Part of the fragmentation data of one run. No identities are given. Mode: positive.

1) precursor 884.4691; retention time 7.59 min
W, <10%: m/z 84.0464,84.0828,101.0731,110.0736,115.0889,129.1047,155.0843,169.1366,197.1320,211.1479,215.1428,217.1374,230.1175,245.1331,337.2290,428.2213,687.4121
M, 10-30%: m/z 72.0827,86.0985,120.0832,136.0782,183.1525,226.1226,229.1586,244.1334,527.2913,686.4098
VS, >70%: m/z 70.0671

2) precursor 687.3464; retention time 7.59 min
W, <10%: m/z 71.0704,72.0827,84.0828,110.0735,112.0892,115.0889,120.0831,129.1046,136.0781,147.1154,155.0842,157.1111,183.1525,197.1068,211.1478,212.1066,226.1224,226.1589,227.1066,244.1334,245.1328,344.1871
M, 10-30%: m/z 86.0985,169.1114,217.1373,229.1586,244.1696
VS, >70%: m/z 70.0670

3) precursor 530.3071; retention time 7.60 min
W, <10%: m/z 71.0703,72.0827,84.0828,110.0735,116.0729,129.1046,136.0781,157.1111,183.1524,215.1429,230.1173,230.1621,244.1333,431.2661,458.2584,459.2618
M, 10-30%: m/z 86.0984,112.0892,120.0831,127.0890,155.0842,169.1113,197.1068,217.1372,244.1696,430.2630
S, 30-70%: m/z 229.1585
VS, >70%: m/z 70.0670

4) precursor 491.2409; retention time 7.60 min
W, <10%: m/z 60.0572,71.0700,72.0823,84.0461,84.0825,98.0618,110.0731,112.0887,115.0884,116.0724,120.0826,127.0885,129.1041,136.0776,140.0838,154.0996,155.0836,157.1105,183.1517,197.1060,211.1468,217.1363,244.1684,430.2598
M, 10-30%: m/z 86.0981,169.1107,229.1575
VS, >70%: m/z 70.0667

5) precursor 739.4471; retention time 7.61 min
W, <10%: m/z 71.0701,72.0824,84.0462,84.0826,86.0982,101.0728,110.0732,112.0889,115.0886,120.0828,127.0886,129.1043,136.0778,147.1150,155.0838,157.1108,183.1520,197.1063,217.1367,226.1218,226.1582,244.1328,245.1321,344.1860
M, 10-30%: m/z 169.1109,229.1579,244.1689
VS, >70%: m/z 70.0668

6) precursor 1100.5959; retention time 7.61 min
W, <10%: m/z 110.0736,181.1005,211.1479,215.1429,244.1335,244.1699,245.1329,688.4153
M, 10-30%: m/z 86.0985,120.0832,136.0782,155.0843,169.1367,183.1526,197.1321,217.1375,226.1226,229.1587,230.1176,337.2292,365.2245,428.2215,594.3350,708.3914,730.3723,731.3754
S, 30-70%: m/z 687.4131
VS, >70%: m/z 686.4102

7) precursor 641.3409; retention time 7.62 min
W, <10%: m/z 71.0702,72.0825,84.0462,84.0826,86.0982,101.0729,110.0732,112.0889,115.0886,120.0828,129.1043,136.0778,147.1150,155.0839,157.1108,169.1110,183.1521,197.1063,211.1472,217.1367,226.1219,226.1583,244.1329,245.1320,344.1859
M, 10-30%: m/z 229.1580,244.1689
VS, >70%: m/z 70.0668

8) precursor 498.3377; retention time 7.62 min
W, <10%: m/z 60.0572,71.0701,72.0824,84.0461,84.0825,98.0618,110.0731,112.0888,115.0885,116.0725,120.0827,127.0885,129.1042,136.0776,140.0838,154.0996,155.0836,157.1106,183.1518,197.1060,217.1364,230.1164,244.1685,430.2593
M, 10-30%: m/z 86.0981,169.1107,229.1575
VS, >70%: m/z 70.0668

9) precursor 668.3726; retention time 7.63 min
W, <10%: m/z 71.0700,72.0823,84.0461,86.0981,101.0727,110.0731,112.0887,115.0884,116.0724,120.0826,130.0881,136.0776,147.1148,155.0836,167.0838,169.1107,183.1517,197.1060,226.1578,229.1576,245.1316,245.1721,340.1362
M, 10-30%: m/z 84.0824,129.1041,217.1364,244.1685
VS, >70%: m/z 70.0667

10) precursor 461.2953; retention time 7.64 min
W, <10%: m/z 71.0701,72.0824,84.0461,84.0825,110.0732,112.0888,115.0885,116.0725,120.0827,127.0885,129.1042,136.0777,155.0837,157.1106,169.1108,183.1518,197.1061,215.1420,217.1364,226.1579,230.1165,230.1612,360.1948,430.2585
M, 10-30%: m/z 86.0982,229.1576,244.1686
VS, >70%: m/z 70.0668

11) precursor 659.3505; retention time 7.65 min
W, <10%: m/z 71.0700,72.0823,84.0461,86.0981,101.0727,101.1091,110.0731,115.0884,116.0725,120.0826,130.0882,136.0776,147.1148,155.0836,167.0838,169.1107,183.1518,218.1399,226.1579,229.1576,245.1316,245.1722,340.1359
M, 10-30%: m/z 84.0825,129.1041,217.1364,244.1685
VS, >70%: m/z 70.0667

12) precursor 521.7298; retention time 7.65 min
W, <10%: m/z 71.0701,72.0823,84.0461,84.0825,86.0981,98.0618,101.0727,110.0731,112.0888,115.0885,116.0725,120.0827,127.0885,129.1042,136.0776,147.1148,155.0836,157.1106,169.1107,183.1518,197.1060,217.1364,226.1579,245.1317,245.1722
M, 10-30%: m/z 229.1575,244.1685
VS, >70%: m/z 70.0667

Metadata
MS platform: Q Exactive
Preparation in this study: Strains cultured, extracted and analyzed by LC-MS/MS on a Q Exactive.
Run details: run type: pooled QC
Study: Tiny Earth JGI strains Batch 1
Keywords: Tiny Earth, JGI, Antibiotic Discovery
MassIVE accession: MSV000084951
